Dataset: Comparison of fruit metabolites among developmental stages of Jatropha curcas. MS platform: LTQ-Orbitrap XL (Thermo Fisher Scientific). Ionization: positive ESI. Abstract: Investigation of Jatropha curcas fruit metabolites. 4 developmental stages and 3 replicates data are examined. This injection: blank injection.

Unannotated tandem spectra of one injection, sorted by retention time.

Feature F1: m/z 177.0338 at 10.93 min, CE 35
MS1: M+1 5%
Mass | 158.9957 | 154.0036 | 152.9053 | 149.1026 | 138.0687 | 137.1209 | 136.0414 | 134.9045 | 132.9594 | 131.9926 | 131.1057 | 124.0151 | 121.0693 | 107.0677 | 90.0833
int | 13 | 3 | 3 | 11 | 1 | 1 | 25 | 100 | 6 | 2 | 6 | 2 | 7 | 1 | 2

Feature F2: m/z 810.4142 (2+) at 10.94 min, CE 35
Mass | 1222.5687 | 1221.5052 | 1165.5443 | 1164.4751 | 1066.4076 | 1065.4028 | 994.3062 | 801.7464 | 793.5576 | 788.0363 | 737.5536 | 736.5729 | 722.6330 | 681.0314 | 680.3882 | 679.7847 | 666.9581 | 666.0373
int | 5 | 7 | 10 | 18 | 4 | 10 | 4 | 15 | 6 | 16 | 22 | 100 | 12 | 11 | 21 | 27 | 4 | 11

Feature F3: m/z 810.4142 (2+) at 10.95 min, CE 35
Mass | 1222.4707 | 1221.4528 | 1165.5205 | 1164.4570 | 1066.4769 | 1065.3979 | 802.5088 | 801.7570 | 793.4039 | 788.1132 | 737.5599 | 736.5701 | 723.5383 | 722.5914 | 680.5305 | 679.7629 | 666.5482 | 665.8051
int | 5 | 8 | 10 | 20 | 5 | 9 | 6 | 29 | 5 | 17 | 22 | 100 | 4 | 13 | 32 | 24 | 7 | 6

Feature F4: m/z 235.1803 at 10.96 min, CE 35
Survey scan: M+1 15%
Mass | 221.0788 | 217.0909 | 194.9182 | 87.0586 | 86.0441
int | 3 | 1 | 2 | 6 | 100

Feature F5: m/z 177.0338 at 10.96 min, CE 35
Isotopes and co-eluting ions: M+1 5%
Mass | 159.0018 | 153.0049 | 149.0805 | 138.0432 | 135.9653 | 134.9014 | 133.0720 | 131.0082 | 124.0790 | 121.1386 | 107.0980 | 90.0631
int | 12 | 2 | 8 | 1 | 19 | 100 | 6 | 3 | 2 | 2 | 2 | 2

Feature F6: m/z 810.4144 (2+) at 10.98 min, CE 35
Mass | 1222.3839 | 1221.4987 | 1166.5011 | 1165.4442 | 1164.3687 | 1066.4010 | 1065.3890 | 801.7017 | 793.2234 | 788.4727 | 787.7476 | 737.0871 | 736.2878 | 723.0223 | 722.4219 | 681.0195 | 680.0753 | 666.0640
int | 8 | 9 | 8 | 17 | 31 | 6 | 12 | 22 | 12 | 16 | 8 | 100 | 85 | 7 | 13 | 15 | 71 | 20

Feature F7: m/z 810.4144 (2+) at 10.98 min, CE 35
Mass | 1222.4834 | 1221.4420 | 1165.4613 | 1164.4604 | 1066.4542 | 1065.4406 | 994.3777 | 802.5140 | 801.8098 | 788.0948 | 738.1732 | 737.4653 | 736.5993 | 723.0973 | 722.3217 | 680.6420 | 679.8383 | 666.1602
int | 4 | 6 | 10 | 20 | 4 | 7 | 4 | 6 | 24 | 12 | 5 | 13 | 100 | 8 | 5 | 25 | 27 | 13

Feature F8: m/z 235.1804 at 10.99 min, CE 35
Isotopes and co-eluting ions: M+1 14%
Mass | 221.0439 | 194.9251 | 179.1389 | 87.1119 | 86.0648
int | 4 | 3 | 1 | 6 | 100

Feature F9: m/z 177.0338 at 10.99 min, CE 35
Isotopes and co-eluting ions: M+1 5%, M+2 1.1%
Mass | 159.0887 | 154.0941 | 152.9424 | 149.1410 | 138.1176 | 137.0128 | 135.9539 | 134.9170 | 132.9799 | 131.0126 | 124.0004 | 121.0570 | 107.0613 | 95.0998
int | 11 | 2 | 4 | 9 | 2 | 2 | 20 | 100 | 5 | 6 | 2 | 4 | 2 | 2

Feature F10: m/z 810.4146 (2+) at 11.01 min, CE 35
Mass | 1222.5370 | 1221.5231 | 1166.4255 | 1165.5059 | 1164.5435 | 1066.4865 | 1065.4106 | 801.7604 | 793.2990 | 789.0748 | 788.0936 | 737.5131 | 736.5452 | 722.6093 | 680.9968 | 680.3898 | 679.7659 | 666.0783
int | 6 | 9 | 5 | 10 | 20 | 5 | 10 | 13 | 5 | 4 | 16 | 21 | 100 | 15 | 12 | 21 | 30 | 14

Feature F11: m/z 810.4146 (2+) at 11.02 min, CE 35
Mass | 1222.5071 | 1221.4285 | 1165.4789 | 1164.4436 | 1066.3895 | 1065.4197 | 994.3538 | 802.4512 | 801.7431 | 793.0242 | 788.0526 | 737.5052 | 736.5641 | 723.0742 | 722.3356 | 680.5502 | 679.7518 | 666.1073
int | 5 | 7 | 11 | 22 | 5 | 9 | 5 | 10 | 25 | 5 | 16 | 24 | 100 | 8 | 6 | 31 | 26 | 16

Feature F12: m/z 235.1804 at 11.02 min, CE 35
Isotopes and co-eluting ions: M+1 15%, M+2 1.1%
Mass | 221.0936 | 194.9978 | 87.0761 | 86.0479
int | 2 | 2 | 6 | 100
